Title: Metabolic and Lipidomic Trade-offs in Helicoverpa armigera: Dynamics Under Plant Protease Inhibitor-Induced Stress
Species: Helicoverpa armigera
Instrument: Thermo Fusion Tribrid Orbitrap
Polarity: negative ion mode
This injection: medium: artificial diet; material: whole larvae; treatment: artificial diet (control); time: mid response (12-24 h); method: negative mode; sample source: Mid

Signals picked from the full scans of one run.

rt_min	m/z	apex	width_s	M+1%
7.72	688.2737	1.8e4	32	-
7.72	577.2974	1.8e4	28	-
7.72	623.2945	1.6e4	12	39
7.72	713.2731	1.5e4	30	-
7.72	369.1742	1.2e4	12	-
7.72	767.2932	1.2e4	32	-
7.72	825.2420	1.2e4	37	-
7.72	893.2290	1.1e4	30	-
7.72	753.2499	1.1e4	21	-
7.72	835.2797	9.6e3	32	-
7.72	892.2362	9.6e3	27	-
7.72	917.2351	9.5e3	21	-
7.75	553.3210	5.9e4	23	37
7.75	987.6797	5.1e4	11	72
7.75	619.2826	5.0e4	30	36
7.75	578.3137	4.5e4	37	37
7.75	493.3123	4.0e4	14	41
7.75	1077.6487	2.9e4	11	71
7.75	1145.6364	2.2e4	11	69
7.75	759.2693	1.9e4	25	38
7.75	663.2809	1.7e4	18	45
7.75	895.2444	1.6e4	27	-
7.75	493.3641	1.5e4	28	-
7.75	685.2627	1.4e4	21	55
7.75	963.2316	1.0e4	30	-
7.78	1009.6617	5.5e4	11	65
7.78	527.3293	3.8e4	18	-
7.78	397.3325	2.8e4	16	-
7.78	691.2822	2.0e4	21	43
7.78	527.3247	1.8e4	20	-
7.78	645.2851	1.7e4	27	-
7.78	646.3020	1.5e4	21	-
7.78	849.2479	1.2e4	32	-
7.81	833.2739	9.2e4	32	37
7.81	551.2948	8.3e4	30	30
7.81	766.2896	6.2e4	30	-
7.81	687.2700	4.9e4	32	-
7.81	862.5827	4.8e4	37	-
7.81	755.2576	3.6e4	34	-
7.81	772.5161	3.5e4	69	-
7.81	902.2647	3.0e4	32	21
7.81	1037.2359	2.8e4	37	-
7.81	891.2327	2.7e4	34	-
7.81	631.3195	2.6e4	23	-
7.81	970.2519	2.0e4	32	-
7.81	699.3063	2.0e4	23	-
7.81	840.5066	1.6e4	52	-
7.81	827.2574	1.5e4	30	52
7.81	781.2607	1.3e4	32	-
7.81	617.2752	1.2e4	14	-
7.81	960.2231	9.4e3	30	80
7.84	858.5513	7.4e4	18	55
7.84	929.5800	2.6e4	12	64
7.84	824.2484	1.3e4	36	-
7.84	757.2532	1.3e4	34	-
7.84	599.3269	1.2e4	18	51
7.84	706.5361	9.9e3	7	-
7.84	1106.2267	9.3e3	36	-
7.90	494.3581	3.1e4	18	39
7.90	755.5072	1.9e4	29	-
7.90	959.2201	1.8e4	34	-
7.90	550.3891	1.6e4	16	-
7.90	1095.1940	1.1e4	43	-
7.90	926.5394	1.1e4	14	-
7.93	967.5716	8.3e4	13	60
7.93	1091.5778	4.8e4	13	75
7.93	836.5668	3.2e4	14	50
7.93	994.5905	2.1e4	14	72
7.93	748.5142	1.7e4	14	-
7.93	1059.5080	1.2e4	13	45
7.96	589.3899	8.8e4	16	33
7.96	840.5403	8.3e4	27	42
7.96	701.4281	5.6e4	13	41
7.96	826.4676	4.1e4	25	63
7.96	703.3675	3.5e4	16	48
7.96	752.4880	2.8e4	30	45
7.96	459.3273	1.9e4	14	-
7.96	569.4789	1.6e4	16	-
7.96	658.4888	1.4e4	23	-
7.96	1045.5877	1.2e4	11	65
7.99	901.2613	6.9e4	36	-
7.99	754.5041	5.5e4	29	-
7.99	579.3609	4.8e4	16	37
7.99	969.2487	4.4e4	34	-
7.99	946.4920	4.3e4	80	-
7.99	910.5437	2.3e4	21	46
7.99	606.3798	2.0e4	14	-
7.99	908.5275	1.4e4	21	41
7.99	915.5636	1.2e4	12	-
7.99	1038.2388	1.2e4	34	-
7.99	543.3838	1.0e4	13	-
8.02	823.2452	2.8e4	34	-
8.02	1105.2233	1.8e4	34	-
8.02	671.2967	1.6e4	14	-
8.02	853.4881	1.3e4	11	-
8.02	1027.2072	1.3e4	37	59
8.02	719.5114	1.0e4	27	-
8.05	631.4700	2.9e4	16	50
8.05	863.5860	2.6e4	36	-
8.05	494.3596	2.0e4	18	-
